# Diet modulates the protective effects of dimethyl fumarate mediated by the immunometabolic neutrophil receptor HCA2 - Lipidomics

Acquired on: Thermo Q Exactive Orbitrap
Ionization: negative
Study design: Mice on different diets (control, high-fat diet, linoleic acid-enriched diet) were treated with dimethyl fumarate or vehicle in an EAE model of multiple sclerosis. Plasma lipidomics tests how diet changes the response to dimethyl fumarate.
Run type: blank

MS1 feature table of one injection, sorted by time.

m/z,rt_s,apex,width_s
867.812,1926,2.2e4,17
702.877,1926,2.2e4,11
944.854,1926,1.8e4,16
1082.811,1928,2.7e4,64
1150.799,1928,2.5e4,47
770.864,1928,2.2e4,11
1250.709,1928,2.0e4,35
1365.977,1928,1.9e4,9
1051.777,1929,2.1e4,19
636.828,1929,2.0e4,31
731.835,1929,1.8e4,8
925.820,1929,1.7e4,6
1106.800,1929,1.7e4,11
439.102,1930,2.4e4,64
1223.024,1930,2.3e4,16
1005.824,1930,2.1e4,11
861.346,1930,2.0e4,17
669.368,1930,2.0e4,5
780.877,1930,1.8e4,8
785.575,1930,1.8e4,8
902.896,1930,1.8e4,8
685.865,1932,1.9e4,15
682.857,1932,1.8e4,25
1192.756,1933,2.1e4,7
1338.759,1933,2.0e4,9
846.585,1933,1.7e4,11
1265.983,1933,1.6e4,9
633.788,1934,2.4e4,70
1218.782,1934,2.3e4,16
639.837,1934,2.3e4,11
600.854,1934,2.3e4,18
473.091,1934,2.2e4,38
707.823,1934,2.1e4,15
453.904,1934,2.1e4,41
673.413,1934,2.0e4,8
502.780,1934,1.9e4,24
872.805,1934,1.9e4,18
565.800,1934,1.8e4,23
528.816,1934,1.7e4,14
1283.790,1936,2.7e4,61
